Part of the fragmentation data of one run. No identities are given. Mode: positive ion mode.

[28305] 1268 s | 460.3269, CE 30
m/z          int
-------------------------
88.1120      869
102.1276     859
119.0856     664
159.0648     999

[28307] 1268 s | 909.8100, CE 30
m/z          int
-------------------------
102.1275     999
127.1706     96
454.9586     101

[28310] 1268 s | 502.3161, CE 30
m/z          int
-------------------------
60.5178      150
66.6772      130
88.1120      999
102.1278     211
147.1785     134
154.4272     132

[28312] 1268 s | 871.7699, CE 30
m/z          int
-------------------------
95.0858      577
97.1010      474
109.1014     563
121.1009     372
135.1169     316
149.1328     291
265.2530     297
291.0794     204
318.3693     206
433.7501     193
589.5186     553
603.5343     734
871.7758     999

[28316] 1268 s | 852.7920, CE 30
m/z          int
-------------------------
358.3589     999
467.0916     981

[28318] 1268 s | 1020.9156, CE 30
m/z          int
-------------------------
106.6724     783
108.7434     837
144.5707     690
185.5926     667
577.5158     999
749.7058     733
987.0015     831

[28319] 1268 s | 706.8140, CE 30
m/z          int
-------------------------
118.5823     875
120.5612     846
125.7246     885
163.1065     909
633.7883     999

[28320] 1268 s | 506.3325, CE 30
m/z          int
-------------------------
88.1122      999
91.9148      301
102.1276     429
333.9409     337
355.2561     356
364.1776     312

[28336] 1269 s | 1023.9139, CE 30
m/z          int
-------------------------
126.6533     999
271.7318     994
430.4339     944

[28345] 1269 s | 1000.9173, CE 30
m/z          int
-------------------------
120.9440     999
150.1570     883

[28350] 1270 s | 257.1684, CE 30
m/z          int
-------------------------
51.0101      197
86.0211      213
168.0368     189
257.1672     999

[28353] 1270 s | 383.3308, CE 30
m/z          int
-------------------------
64.8513      197
78.8574      158
88.1121      232
352.7339     162
383.3295     999

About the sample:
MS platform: Thermo Orbitrap ID-X Tribrid
This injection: method: positive mode lipidomics, C18; run type: pooled QC; chromatography: Reversed phase; Thermo Accucore Vanquish C18+ UHPLC (100 x 2.1mm, 1.5um); material: Worms
Project: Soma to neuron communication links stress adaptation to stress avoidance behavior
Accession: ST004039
